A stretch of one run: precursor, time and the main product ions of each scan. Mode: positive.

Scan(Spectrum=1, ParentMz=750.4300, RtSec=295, msms=[
    (613.290,999),
    (313.179,540),
    (373.201,413),
    (614.287,326),
    (253.159,301),
    (553.259,270),
    (433.220,245),
    (493.230,245),
    (331.187,224),
    (553.296,224),
    (167.085,214),
    (195.118,209),
    (314.190,199),
    (673.304,199),
    (145.102,189),
    (235.144,189),
    (271.169,184),
    (121.061,178),
    (695.258,178),
    (95.051,173),
    (554.261,173),
    (563.364,173),
    (172.144,163),
    (212.115,163),
    (395.186,163),
    (674.311,163),
    (747.469,163),
    (455.213,158)
])

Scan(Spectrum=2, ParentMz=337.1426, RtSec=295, msms=[
    (335.219,999),
    (335.183,529),
    (149.060,364),
    (296.154,364),
    (319.186,341),
    (95.091,329),
    (239.113,329),
    (209.048,317),
    (276.132,306),
    (318.142,294),
    (321.172,294),
    (187.098,282),
    (233.149,282),
    (256.097,282),
    (303.193,270),
    (179.105,259),
    (205.121,259),
    (219.098,259),
    (227.048,259),
    (163.040,247),
    (193.109,247),
    (289.178,247),
    (300.188,247),
    (163.114,235),
    (233.037,235),
    (296.127,235),
    (137.094,223),
    (169.082,223)
])

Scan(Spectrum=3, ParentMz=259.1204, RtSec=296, msms=[
    (211.207,999),
    (141.095,693),
    (134.085,413),
    (173.134,413),
    (97.061,333),
    (115.073,320),
    (145.101,320),
    (165.078,320),
    (193.182,320),
    (257.176,306),
    (119.088,293),
    (240.200,293),
    (82.980,280),
    (139.071,280),
    (161.134,280),
    (197.151,280),
    (105.034,266),
    (123.080,266),
    (163.106,266),
    (165.098,266),
    (165.129,266),
    (239.198,266),
    (164.078,253),
    (257.260,226),
    (221.191,213)
])

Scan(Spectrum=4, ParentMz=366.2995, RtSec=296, msms=[
    (348.252,999),
    (349.261,310),
    (243.099,292),
    (101.028,211),
    (193.066,199),
    (287.160,180),
    (292.195,168),
    (91.051,161),
    (237.145,161),
    (255.121,161),
    (271.139,161),
    (326.158,161),
    (347.221,161),
    (208.141,155),
    (283.131,155),
    (364.217,155),
    (157.086,149),
    (211.087,143),
    (279.093,143),
    (101.062,137),
    (170.086,137),
    (196.091,137),
    (229.195,137),
    (119.088,130),
    (123.076,130),
    (154.075,130),
    (198.166,130),
    (277.210,130)
])

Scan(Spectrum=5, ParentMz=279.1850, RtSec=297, msms=[
    (277.178,999),
    (203.175,486),
    (277.209,420),
    (273.160,394),
    (123.960,368),
    (151.119,355),
    (241.144,355),
    (125.099,342),
    (127.075,342),
    (163.076,342),
    (165.101,342),
    (195.138,342),
    (144.111,329),
    (173.034,315),
    (138.100,302),
    (150.137,302),
    (261.213,302),
    (263.160,302),
    (119.083,289),
    (139.111,289),
    (183.076,289),
    (190.060,289),
    (191.148,289),
    (195.074,289),
    (257.033,289),
    (261.185,289),
    (174.124,276),
    (182.103,276)
])

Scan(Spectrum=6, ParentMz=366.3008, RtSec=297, msms=[
    (348.255,999),
    (349.259,320),
    (243.099,245),
    (269.168,171),
    (109.104,160),
    (127.081,160),
    (289.175,160),
    (323.102,160),
    (359.216,160),
    (161.129,143),
    (173.804,143),
    (235.087,143),
    (349.219,143),
    (193.124,137),
    (212.132,131),
    (236.088,131),
    (285.289,131),
    (350.243,131),
    (351.269,131),
    (116.058,126),
    (139.062,126),
    (183.100,126),
    (245.215,126),
    (246.140,126),
    (303.127,126),
    (329.250,126),
    (351.774,126),
    (158.050,120)
])

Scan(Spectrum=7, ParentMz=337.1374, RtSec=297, msms=[
    (335.219,999),
    (95.085,328),
    (299.128,248),
    (301.219,248),
    (159.124,200),
    (166.101,192),
    (137.060,184),
    (289.127,184),
    (209.048,176),
    (279.198,176),
    (319.147,176),
    (320.292,176),
    (110.975,168),
    (199.158,168),
    (209.117,168),
    (209.149,168),
    (211.065,168),
    (228.095,168),
    (233.131,168),
    (245.047,168),
    (273.084,168),
    (157.124,160),
    (163.081,160),
    (193.077,160),
    (223.164,160),
    (291.227,160),
    (294.009,160),
    (295.183,160)
])

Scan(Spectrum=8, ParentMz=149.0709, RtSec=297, msms=[
    (105.032,999),
    (97.994,284),
    (147.037,272),
    (132.004,238),
    (110.007,227),
    (128.015,227)
])

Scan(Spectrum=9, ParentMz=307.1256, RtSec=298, msms=[
    (291.192,999),
    (305.131,999),
    (305.169,999),
    (190.121,911),
    (163.077,852),
    (247.166,793),
    (95.046,764),
    (117.067,764),
    (151.111,764),
    (235.084,764),
    (193.121,705),
    (193.148,705),
    (229.177,705),
    (270.135,705),
    (271.159,705),
    (272.168,705),
    (148.888,676),
    (151.977,676),
    (213.159,676),
    (221.095,676),
    (223.105,676),
    (225.048,676),
    (253.187,676),
    (259.128,676),
    (265.116,676),
    (274.189,676),
    (292.198,676),
    (297.147,676)
])

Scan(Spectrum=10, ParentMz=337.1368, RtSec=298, msms=[
    (335.218,999),
    (335.184,305),
    (209.100,271),
    (127.085,237),
    (319.175,237),
    (124.071,229),
    (219.151,220),
    (306.174,220),
    (326.158,220),
    (127.110,212),
    (138.053,212),
    (105.035,203),
    (131.086,203),
    (238.109,203),
    (303.221,203),
    (107.047,195),
    (157.096,195),
    (199.138,195),
    (252.994,195),
    (99.079,186),
    (137.099,186),
    (233.122,186),
    (244.067,186),
    (245.065,186),
    (191.043,178),
    (317.210,178),
    (147.114,169),
    (228.071,169)
])

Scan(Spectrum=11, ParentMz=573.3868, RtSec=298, msms=[
    (337.104,999),
    (261.111,385),
    (227.125,216),
    (338.108,205),
    (125.097,185),
    (365.135,169),
    (262.112,165),
    (515.271,161),
    (135.081,153),
    (538.340,142),
    (335.182,138),
    (535.321,138),
    (209.160,130),
    (537.351,126),
    (571.342,126),
    (97.102,122),
    (124.085,114),
    (143.104,114),
    (301.181,114),
    (398.225,114),
    (211.133,106),
    (371.223,106),
    (99.083,102),
    (166.925,102),
    (293.200,102),
    (539.353,102),
    (133.065,98),
    (185.156,98)
])

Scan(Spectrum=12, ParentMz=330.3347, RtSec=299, msms=[
    (149.060,999),
    (294.278,856),
    (105.034,275),
    (295.278,269),
    (264.267,190),
    (211.209,175),
    (312.289,125),
    (251.197,122),
    (239.176,112),
    (150.062,100),
    (171.097,100),
    (292.263,100),
    (189.119,94),
    (108.998,91),
    (293.261,91),
    (155.156,84),
    (183.094,84),
    (262.250,84),
    (305.145,84),
    (197.140,81),
    (295.187,81),
    (95.088,78),
    (143.827,78),
    (96.082,75),
    (100.085,75),
    (107.074,75),
    (203.100,75),
    (246.116,75)
])

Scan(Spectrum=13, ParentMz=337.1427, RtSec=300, msms=[
    (335.220,999),
    (335.179,320),
    (238.141,179),
    (269.198,166),
    (99.048,160),
    (156.110,160),
    (181.042,160),
    (331.195,160),
    (200.054,154),
    (213.078,154),
    (323.256,154),
    (149.099,147),
    (153.070,147),
    (141.041,141),
    (157.086,141),
    (227.165,141),
    (246.112,141),
    (247.180,141),
    (309.100,141),
    (135.118,134),
    (163.114,134),
    (190.060,134),
    (244.083,134),
    (276.195,134),
    (278.250,134),
    (175.109,128),
    (239.975,128),
    (257.068,128)
])

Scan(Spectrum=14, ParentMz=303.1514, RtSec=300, msms=[
    (301.142,999),
    (105.036,346),
    (258.096,346),
    (175.009,282),
    (242.105,234),
    (123.116,217),
    (221.087,217),
    (282.144,201),
    (140.072,193),
    (221.125,193),
    (225.075,193),
    (269.178,193),
    (89.980,185),
    (137.057,185),
    (255.111,185),
    (261.046,185),
    (88.074,177),
    (99.042,177),
    (131.090,177),
    (151.113,177),
    (105.057,169),
    (190.961,169),
    (213.015,169),
    (243.139,169),
    (258.150,169),
    (266.172,169),
    (284.165,169),
    (285.215,169)
])

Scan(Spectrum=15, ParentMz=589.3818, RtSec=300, msms=[
    (401.216,999),
    (415.229,861),
    (227.128,701),
    (553.300,690),
    (571.309,665),
    (383.206,530),
    (554.305,352),
    (402.216,349),
    (139.072,269),
    (397.220,269),
    (416.234,269),
    (535.293,233),
    (572.315,229),
    (213.112,196),
    (555.312,189),
    (209.078,142),
    (111.081,138),
    (395.205,134),
    (574.333,131),
    (125.096,124),
    (515.276,120),
    (99.044,116),
    (587.346,116),
    (410.682,113),
    (228.132,109),
    (399.226,109),
    (460.267,109),
    (371.252,105)
])

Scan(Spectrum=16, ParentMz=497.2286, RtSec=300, msms=[
    (261.109,999),
    (481.318,400),
    (262.113,358),
    (495.282,250),
    (205.102,242),
    (209.122,242),
    (250.203,242),
    (121.103,217),
    (155.104,217),
    (463.299,217),
    (480.367,217),
    (191.123,208),
    (293.174,208),
    (296.209,208),
    (296.233,208),
    (105.075,200),
    (135.121,200),
    (311.156,200),
    (344.149,200),
    (366.138,200),
    (379.203,200),
    (395.271,200),
    (477.272,200),
    (139.078,192),
    (143.103,192),
    (208.215,192),
    (244.176,192),
    (279.230,192)
])

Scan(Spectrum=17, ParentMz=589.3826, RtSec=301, msms=[
    (401.216,999),
    (571.310,610),
    (553.300,591),
    (415.233,579),
    (227.126,453),
    (213.111,450),
    (383.207,413),
    (572.313,350),
    (554.304,326),
    (416.236,251),
    (397.223,232),
    (228.128,183),
    (536.287,148),
    (245.137,138),
    (587.330,138),
    (398.229,122),
    (402.223,120),
    (535.295,115),
    (379.205,110),
    (171.102,108),
    (555.297,103),
    (147.114,96),
    (125.096,94),
    (551.329,89),
    (387.246,87),
    (537.341,87),
    (353.237,84),
    (199.132,82)
])

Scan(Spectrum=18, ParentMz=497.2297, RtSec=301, msms=[
    (261.110,999),
    (262.111,240),
    (293.175,219),
    (133.065,198),
    (495.266,192),
    (465.277,176),
    (111.079,166),
    (193.129,160),
    (275.141,160),
    (311.152,155),
    (366.201,155),
    (464.307,155),
    (291.195,144),
    (410.140,144),
    (477.321,139),
    (235.154,134),
    (267.088,134),
    (338.163,134),
    (382.711,134),
    (121.102,128),
    (247.143,128),
    (252.135,128),
    (284.145,128),
    (381.242,128),
    (127.078,123),
    (157.103,123),
    (159.074,123),
    (253.130,123)
])

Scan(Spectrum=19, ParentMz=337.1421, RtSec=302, msms=[
    (335.220,999),
    (239.963,188),
    (261.120,181),
    (291.197,181),
    (319.225,181),
    (205.085,168),
    (250.014,168),
    (258.131,168),
    (321.068,168),
    (169.115,161),
    (108.045,154),
    (153.092,148),
    (291.095,148),
    (294.248,148),
    (223.137,141),
    (293.178,141),
    (320.185,141),
    (334.197,141),
    (152.066,134),
    (191.147,134),
    (207.092,134),
    (234.091,134),
    (277.210,134),
    (105.034,127),
    (164.106,127),
    (226.111,127),
    (237.098,127),
    (243.173,127)
])

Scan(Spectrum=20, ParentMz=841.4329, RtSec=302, msms=[
    (421.203,999),
    (157.099,817),
    (481.217,726),
    (117.069,708),
    (95.048,690),
    (221.124,690),
    (664.208,654),
    (129.071,636),
    (839.471,599),
    (678.862,563),
    (686.347,545),
    (239.073,527),
    (280.174,527),
    (170.110,509),
    (208.129,509),
    (245.106,509),
    (165.021,490),
    (222.096,490),
    (263.164,490),
    (532.817,490),
    (827.463,490),
    (107.051,472),
    (153.067,472),
    (119.083,454),
    (133.102,454),
    (144.101,454),
    (195.115,454),
    (212.132,454)
])

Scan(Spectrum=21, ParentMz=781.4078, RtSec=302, msms=[
    (142.077,999),
    (660.401,894),
    (781.415,894),
    (279.172,867),
    (121.075,841),
    (449.107,841),
    (460.278,815),
    (618.168,815),
    (778.462,815),
    (725.928,762),
    (779.454,762),
    (105.069,736),
    (673.691,736),
    (724.440,736),
    (95.050,684),
    (251.144,684),
    (607.310,684),
    (147.081,657),
    (193.135,657),
    (360.657,657),
    (367.150,657),
    (559.242,657),
    (606.277,657),
    (626.098,657),
    (230.793,631),
    (341.162,631),
    (439.176,631),
    (503.273,631)
])

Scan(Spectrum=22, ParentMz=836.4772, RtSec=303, msms=[
    (699.324,999),
    (279.172,868),
    (759.340,570),
    (149.096,439),
    (173.097,401),
    (339.195,392),
    (700.315,392),
    (459.238,383),
    (601.255,318),
    (760.349,318),
    (154.085,308),
    (639.304,271),
    (421.204,261),
    (481.224,261),
    (761.340,261),
    (357.206,252),
    (477.282,252),
    (580.277,252),
    (644.313,252),
    (91.057,243),
    (131.087,243),
    (135.081,243),
    (256.074,243),
    (572.005,243),
    (699.789,243),
    (128.062,233),
    (142.077,233),
    (252.125,233)
])

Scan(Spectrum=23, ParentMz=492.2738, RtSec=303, msms=[
    (149.060,999),
    (341.101,536),
    (117.091,425),
    (193.086,394),
    (105.033,254),
    (342.104,172),
    (150.061,124),
    (211.097,117),
    (265.106,113),
    (399.143,103),
    (194.092,95),
    (475.193,66),
    (118.093,65),
    (193.051,65),
    (155.107,59),
    (150.023,52),
    (341.160,49),
    (261.111,44),
    (373.659,43),
    (149.027,41),
    (153.097,41),
    (457.331,41),
    (351.179,40),
    (419.289,40),
    (457.290,40),
    (468.251,40),
    (477.295,40),
    (122.107,37)
])

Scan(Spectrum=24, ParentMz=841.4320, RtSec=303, msms=[
    (221.129,999),
    (181.096,492),
    (481.217,485),
    (195.115,427),
    (421.203,369),
    (542.257,369),
    (543.249,362),
    (193.107,347),
    (281.174,340),
    (541.243,333),
    (781.315,326),
    (131.083,304),
    (206.107,304),
    (601.258,304),
    (661.294,304),
    (157.102,290),
    (280.181,282),
    (839.400,275),
    (129.072,246),
    (147.081,246),
    (149.095,246),
    (205.098,246),
    (700.332,246),
    (199.112,239),
    (225.122,239),
    (838.390,239),
    (279.170,232),
    (122.068,217)
])

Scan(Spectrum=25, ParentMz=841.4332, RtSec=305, msms=[
    (279.174,999),
    (95.048,698),
    (221.134,698),
    (143.083,687),
    (131.085,644),
    (155.087,644),
    (601.262,634),
    (481.220,590),
    (145.104,569),
    (541.242,558),
    (467.271,526),
    (144.084,505),
    (205.101,494),
    (837.386,494),
    (281.179,483),
    (339.191,483),
    (119.087,451),
    (219.115,430),
    (195.118,419),
    (291.125,419),
    (179.081,397),
    (838.452,397),
    (192.092,387),
    (781.318,376),
    (135.088,354),
    (169.097,344),
    (482.231,344),
    (838.867,344)
])

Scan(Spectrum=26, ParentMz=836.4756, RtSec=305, msms=[
    (699.321,999),
    (759.343,747),
    (221.131,710),
    (129.068,616),
    (205.104,541),
    (459.235,532),
    (339.190,523),
    (700.328,495),
    (131.084,439),
    (399.213,411),
    (119.085,401),
    (143.081,401),
    (145.093,401),
    (147.080,401),
    (105.068,392),
    (279.177,383),
    (165.069,345),
    (141.072,336),
    (520.265,336),
    (601.256,327),
    (155.082,318),
    (519.257,318),
    (541.246,318),
    (580.269,318),
    (417.231,299),
    (640.318,299),
    (498.041,280),
    (117.069,271)
])

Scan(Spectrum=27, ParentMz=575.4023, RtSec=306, msms=[
    (387.238,999),
    (557.333,739),
    (227.128,721),
    (415.232,523),
    (337.103,521),
    (369.226,494),
    (539.320,436),
    (558.337,366),
    (365.135,274),
    (228.130,245),
    (261.110,236),
    (245.139,201),
    (370.230,201),
    (388.238,155),
    (397.221,153),
    (540.319,148),
    (416.235,140),
    (153.089,128),
    (125.095,126),
    (398.218,118),
    (338.103,105),
    (537.347,105),
    (293.209,99),
    (227.162,97),
    (107.087,94),
    (246.144,94),
    (399.239,94),
    (555.362,94)
])

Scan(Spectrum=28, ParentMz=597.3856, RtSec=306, msms=[
    (595.346,999),
    (261.110,319),
    (211.144,269),
    (321.214,252),
    (558.338,252),
    (255.175,243),
    (313.172,235),
    (437.162,235),
    (179.033,227),
    (287.106,227),
    (394.237,227),
    (595.564,227),
    (314.190,218),
    (388.682,218),
    (445.214,218),
    (474.190,218),
    (553.325,218),
    (105.028,210),
    (105.068,210),
    (142.077,210),
    (359.207,210),
    (151.992,202),
    (299.159,202),
    (177.125,193),
    (215.027,193),
    (215.120,193),
    (251.129,193),
    (363.256,193)
])

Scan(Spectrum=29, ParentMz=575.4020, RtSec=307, msms=[
    (261.108,999),
    (337.104,991),
    (227.127,670),
    (539.316,658),
    (557.327,538),
    (387.238,485),
    (245.140,433),
    (399.236,421),
    (369.229,337),
    (539.362,329),
    (415.235,321),
    (365.135,313),
    (228.131,285),
    (540.320,253),
    (555.353,229),
    (366.141,221),
    (388.240,205),
    (99.044,197),
    (229.136,180),
    (558.336,180),
    (143.108,173),
    (125.093,169),
    (189.114,160),
    (338.110,160),
    (339.110,156),
    (209.155,152),
    (416.233,152),
    (543.309,148)
])

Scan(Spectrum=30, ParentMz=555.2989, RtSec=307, msms=[
    (227.127,999),
    (163.114,937),
    (521.373,916),
    (145.099,832),
    (359.218,812),
    (119.088,791),
    (519.323,729),
    (553.211,708),
    (495.212,687),
    (553.342,666),
    (109.027,645),
    (321.109,645),
    (337.106,624),
    (131.085,603),
    (523.356,603),
    (378.197,583),
    (483.296,583),
    (261.197,541),
    (316.294,541),
    (321.218,541),
    (349.240,541),
    (539.352,541),
    (116.061,520),
    (116.091,520),
    (135.078,520),
    (223.134,520),
    (259.167,520),
    (344.249,520)
])

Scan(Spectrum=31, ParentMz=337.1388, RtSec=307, msms=[
    (335.218,999),
    (321.685,252),
    (123.083,236),
    (306.161,236),
    (205.122,220),
    (145.067,212),
    (249.141,212),
    (161.122,197),
    (141.096,181),
    (151.038,181),
    (321.177,181),
    (185.194,173),
    (263.216,173),
    (326.765,173),
    (133.085,165),
    (158.125,165),
    (252.135,165),
    (255.092,165),
    (262.114,165),
    (303.179,165),
    (191.175,157),
    (229.075,157),
    (279.123,157),
    (319.205,157),
    (123.858,149),
    (150.074,149),
    (191.067,149),
    (207.126,149)
])

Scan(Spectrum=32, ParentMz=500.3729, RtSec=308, msms=[
    (497.178,999),
    (498.182,896),
    (261.109,587),
    (295.190,451),
    (481.267,129),
    (329.221,116),
    (277.184,110),
    (125.099,93),
    (340.090,90),
    (263.119,86),
    (289.181,86),
    (339.188,86),
    (109.068,83),
    (263.209,83),
    (319.186,83),
    (466.270,83),
    (183.098,80),
    (233.092,80),
    (447.299,80),
    (121.101,76),
    (262.115,76),
    (391.136,76),
    (104.061,73),
    (125.065,73),
    (133.060,73),
    (159.116,73),
    (161.096,73),
    (193.160,73)
])

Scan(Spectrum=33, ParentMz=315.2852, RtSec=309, msms=[
    (149.060,999),
    (300.289,436),
    (282.279,270),
    (105.033,261),
    (150.064,150),
    (279.227,115),
    (252.266,111),
    (121.099,90),
    (163.073,90),
    (207.169,88),
    (106.041,83),
    (295.227,76),
    (158.057,72),
    (261.222,69),
    (147.832,65),
    (209.127,65),
    (264.267,65),
    (271.139,65),
    (273.025,65),
    (277.214,65),
    (173.089,60),
    (256.275,60),
    (313.320,60),
    (107.081,58),
    (135.084,58),
    (167.105,58),
    (297.235,58),
    (105.069,55)
])

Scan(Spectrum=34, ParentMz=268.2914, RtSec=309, msms=[
    (169.054,999),
    (125.096,963),
    (178.057,928),
    (107.086,767),
    (266.153,731),
    (178.999,714),
    (236.091,607),
    (131.084,500),
    (179.041,500),
    (114.033,482),
    (135.079,482),
    (149.094,482),
    (254.102,482),
    (139.078,464),
    (227.073,464),
    (245.090,446),
    (223.203,428),
    (251.199,428),
    (125.976,410),
    (129.991,410),
    (173.126,410),
    (214.083,410),
    (124.989,392),
    (136.075,392),
    (151.033,392),
    (165.162,392),
    (111.046,375),
    (231.132,375)
])

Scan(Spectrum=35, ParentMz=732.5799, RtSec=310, msms=[
    (318.300,999),
    (319.302,202),
    (316.324,127),
    (437.193,126),
    (282.279,92),
    (320.308,78),
    (227.132,65),
    (281.147,57),
    (300.289,57),
    (119.085,53),
    (336.899,53),
    (695.433,45),
    (241.128,44),
    (541.333,42),
    (177.057,40),
    (184.129,40),
    (270.277,40),
    (317.323,40),
    (199.110,39),
    (327.121,39),
    (433.219,39),
    (451.251,39),
    (611.399,39),
    (249.069,37),
    (326.136,37),
    (347.944,37),
    (419.245,37),
    (476.944,37)
])

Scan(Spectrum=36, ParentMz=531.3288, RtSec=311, msms=[
    (119.085,999),
    (133.065,179),
    (263.129,145),
    (120.089,89),
    (411.181,80),
    (121.064,68),
    (104.061,66),
    (135.080,66),
    (111.043,63),
    (91.054,60),
    (264.127,59),
    (397.201,59),
    (277.111,57),
    (133.100,54),
    (235.150,54),
    (307.115,52),
    (131.084,51),
    (529.338,49),
    (504.322,48),
    (145.031,46),
    (311.187,46),
    (167.084,45),
    (347.729,45),
    (227.139,43),
    (245.069,43),
    (261.110,43),
    (166.087,42),
    (173.087,42)
])

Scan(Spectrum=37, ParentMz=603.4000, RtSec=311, msms=[
    (415.233,999),
    (397.222,543),
    (227.128,495),
    (567.316,422),
    (585.329,373),
    (365.137,217),
    (416.236,156),
    (568.322,146),
    (125.096,145),
    (398.225,116),
    (153.091,108),
    (586.331,102),
    (107.087,65),
    (366.137,64),
    (228.132,60),
    (569.320,55),
    (550.304,51),
    (603.398,48),
    (172.105,48),
    (261.111,48),
    (245.140,46),
    (171.102,45),
    (379.216,44),
    (417.241,43),
    (135.077,32),
    (287.170,30),
    (601.361,28),
    (262.115,28)
])

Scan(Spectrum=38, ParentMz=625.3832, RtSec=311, msms=[
    (623.374,999),
    (109.102,775),
    (587.334,689),
    (227.130,671),
    (245.064,603),
    (125.095,551),
    (382.148,551),
    (111.081,534),
    (299.149,517),
    (623.264,517),
    (109.063,500),
    (427.241,500),
    (153.089,448),
    (227.054,448),
    (490.702,448),
    (191.109,430),
    (235.093,430),
    (304.854,430),
    (351.215,430),
    (366.142,430),
    (420.711,430),
    (211.085,413),
    (213.069,413),
    (366.191,413),
    (388.274,413),
    (130.057,396),
    (263.135,396),
    (97.098,379)
])

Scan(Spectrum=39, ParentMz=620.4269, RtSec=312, msms=[
    (415.234,999),
    (227.128,664),
    (585.326,450),
    (567.318,293),
    (397.222,261),
    (125.094,187),
    (603.351,181),
    (586.345,166),
    (416.238,160),
    (586.307,160),
    (617.363,157),
    (365.133,139),
    (398.228,139),
    (568.318,139),
    (228.133,125),
    (171.101,113),
    (153.088,98),
    (411.250,95),
    (337.099,92),
    (618.407,92),
    (113.056,86),
    (569.384,83),
    (205.122,80),
    (327.200,80),
    (197.134,77),
    (193.118,74),
    (247.168,74),
    (307.188,74)
])

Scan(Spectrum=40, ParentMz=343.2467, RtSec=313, msms=[
    (163.075,999),
    (105.034,517),
    (164.077,162),
    (155.107,149),
    (325.204,120),
    (115.855,108),
    (326.000,105),
    (277.177,98),
    (97.104,95),
    (109.102,82),
    (293.686,82),
    (169.141,79),
    (182.057,79),
    (195.043,79),
    (276.152,79),
    (147.040,76),
    (171.104,76),
    (119.090,73),
    (165.134,73),
    (181.117,73),
    (223.125,73),
    (313.070,73),
    (341.160,73),
    (113.100,70),
    (204.073,70),
    (247.130,70),
    (297.208,70),
    (91.055,67)
])

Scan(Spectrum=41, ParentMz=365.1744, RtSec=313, msms=[
    (249.138,999),
    (363.182,942),
    (125.098,913),
    (268.168,856),
    (243.136,799),
    (210.079,770),
    (203.185,742),
    (232.079,742),
    (256.081,742),
    (193.126,714),
    (195.102,714),
    (241.079,714),
    (274.133,714),
    (294.146,714),
    (207.099,685),
    (105.075,656),
    (115.055,656),
    (229.198,656),
    (249.125,656),
    (345.327,656),
    (347.269,656),
    (143.111,628),
    (243.096,628),
    (93.070,599),
    (109.068,599),
    (206.166,599),
    (333.176,599),
    (95.087,571)
])

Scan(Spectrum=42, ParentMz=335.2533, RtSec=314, msms=[
    (149.058,999),
    (333.199,757),
    (150.064,726),
    (319.246,454),
    (197.011,409),
    (250.936,409),
    (294.173,409),
    (182.049,393),
    (189.127,393),
    (275.202,393),
    (91.055,378),
    (282.178,378),
    (95.087,363),
    (257.993,363),
    (195.094,348),
    (278.187,348),
    (106.036,333),
    (242.133,333),
    (279.233,333),
    (280.236,333),
    (105.031,318),
    (183.173,318),
    (192.147,318),
    (230.120,318),
    (297.237,318),
    (165.159,303),
    (129.068,288),
    (153.097,288)
])

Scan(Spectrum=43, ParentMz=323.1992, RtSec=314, msms=[
    (321.111,999),
    (321.201,643),
    (259.169,284),
    (308.290,180),
    (177.087,174),
    (176.081,168),
    (230.127,144),
    (105.070,141),
    (131.049,132),
    (152.078,117),
    (201.092,117),
    (321.234,117),
    (133.066,114),
    (191.108,114),
    (321.157,114),
    (276.267,108),
    (183.138,105),
    (260.173,99),
    (106.070,93),
    (151.075,93),
    (225.218,93),
    (281.120,90),
    (282.116,84),
    (193.151,81),
    (201.135,81),
    (205.102,81),
    (281.169,81),
    (135.081,78)
])

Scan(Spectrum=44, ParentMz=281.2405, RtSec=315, msms=[
    (263.202,999),
    (105.069,671),
    (151.111,656),
    (279.158,515),
    (279.228,484),
    (153.169,406),
    (264.039,406),
    (109.062,390),
    (239.009,390),
    (99.081,375),
    (136.086,375),
    (195.133,375),
    (233.031,375),
    (95.048,359),
    (133.094,359),
    (137.098,359),
    (215.155,359),
    (225.221,359),
    (234.225,359),
    (262.130,359),
    (279.100,359),
    (116.996,343),
    (127.108,343),
    (145.101,343),
    (183.140,343),
    (247.133,343),
    (269.168,343),
    (279.123,343)
])

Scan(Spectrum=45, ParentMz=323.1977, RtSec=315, msms=[
    (321.108,999),
    (321.206,285),
    (259.170,64),
    (323.197,61),
    (207.075,48),
    (308.298,48),
    (149.060,46),
    (289.175,43),
    (256.071,40),
    (106.043,39),
    (164.103,38),
    (279.190,38),
    (191.087,36),
    (196.091,34),
    (166.101,33),
    (320.028,33),
    (169.012,31),
    (185.094,31),
    (304.208,31),
    (107.049,30),
    (115.052,30),
    (154.997,30),
    (263.196,30),
    (291.200,30),
    (309.153,30),
    (103.051,29),
    (146.070,29),
    (151.106,29)
])

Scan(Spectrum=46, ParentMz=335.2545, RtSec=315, msms=[
    (149.059,999),
    (333.199,615),
    (150.061,557),
    (198.099,538),
    (151.061,500),
    (248.119,480),
    (197.017,461),
    (222.152,461),
    (277.210,461),
    (131.088,442),
    (163.116,442),
    (280.234,442),
    (113.096,423),
    (225.147,423),
    (127.076,403),
    (161.126,403),
    (195.093,403),
    (197.095,403),
    (209.057,403),
    (241.079,403),
    (301.178,403),
    (301.226,403),
    (99.042,384),
    (135.079,384),
    (183.135,384),
    (187.120,384),
    (199.127,384),
    (206.112,384)
])

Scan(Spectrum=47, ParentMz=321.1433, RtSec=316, msms=[
    (319.188,999),
    (222.078,653),
    (234.158,596),
    (297.130,596),
    (109.102,538),
    (304.194,538),
    (105.034,519),
    (161.088,519),
    (164.103,519),
    (195.107,519),
    (255.121,519),
    (193.157,500),
    (195.065,500),
    (142.120,480),
    (145.084,480),
    (199.149,480),
    (251.135,480),
    (270.135,480),
    (273.143,480),
    (107.049,461),
    (186.096,461),
    (187.101,461),
    (236.113,461),
    (247.137,461),
    (295.159,461),
    (318.325,461),
    (113.100,442),
    (119.085,442)
])

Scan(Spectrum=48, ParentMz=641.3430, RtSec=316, msms=[
    (199.150,999),
    (128.064,964),
    (129.069,874),
    (119.085,821),
    (117.073,767),
    (105.067,749),
    (639.365,731),
    (183.104,714),
    (95.091,696),
    (171.116,696),
    (325.232,660),
    (561.282,553),
    (106.070,517),
    (174.140,517),
    (600.299,517),
    (110.071,500),
    (159.119,482),
    (408.911,482),
    (472.762,482),
    (263.090,464),
    (291.202,464),
    (335.193,464),
    (337.129,464),
    (361.889,464),
    (381.231,464),
    (206.100,446),
    (227.130,446),
    (310.272,446)
])

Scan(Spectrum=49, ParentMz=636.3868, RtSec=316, msms=[
    (559.277,999),
    (259.170,864),
    (319.190,545),
    (199.148,526),
    (321.113,354),
    (560.280,263),
    (260.174,229),
    (145.101,207),
    (143.083,188),
    (129.070,179),
    (115.052,175),
    (499.248,160),
    (200.149,122),
    (325.233,116),
    (320.195,113),
    (379.211,113),
    (322.114,110),
    (417.245,110),
    (561.279,110),
    (440.230,106),
    (171.102,103),
    (105.069,100),
    (157.104,100),
    (337.095,100),
    (128.062,97),
    (267.156,97),
    (583.365,94),
    (633.354,94)
])

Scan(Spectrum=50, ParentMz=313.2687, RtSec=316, msms=[
    (149.060,999),
    (295.227,467),
    (296.232,297),
    (277.214,237),
    (105.033,163),
    (179.143,163),
    (107.082,121),
    (147.113,114),
    (231.209,114),
    (278.222,111),
    (163.073,106),
    (155.106,103),
    (293.213,95),
    (294.214,88),
    (139.118,77),
    (264.139,72),
    (109.104,70),
    (133.104,70),
    (123.113,67),
    (127.109,67),
    (113.096,65),
    (197.011,65),
    (207.112,65),
    (295.274,65),
    (123.085,62),
    (141.093,62),
    (151.113,62),
    (183.102,62)
])

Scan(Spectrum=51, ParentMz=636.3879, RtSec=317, msms=[
    (559.276,999),
    (259.169,826),
    (319.191,639),
    (560.276,436),
    (199.147,307),
    (335.214,231),
    (129.070,227),
    (439.231,224),
    (143.083,220),
    (105.070,216),
    (145.101,216),
    (128.063,151),
    (133.096,148),
    (338.108,141),
    (155.085,137),
    (200.154,137),
    (327.185,133),
    (119.084,126),
    (320.191,126),
    (157.103,123),
    (398.222,123),
    (260.171,115),
    (379.211,112),
    (539.183,112),
    (633.336,112),
    (634.357,112),
    (91.057,108),
    (636.383,108)
])

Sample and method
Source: Homo sapiens
MS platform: maXis
Study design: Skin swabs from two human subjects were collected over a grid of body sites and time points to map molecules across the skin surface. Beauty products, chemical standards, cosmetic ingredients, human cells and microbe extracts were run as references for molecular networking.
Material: skin swab
Project: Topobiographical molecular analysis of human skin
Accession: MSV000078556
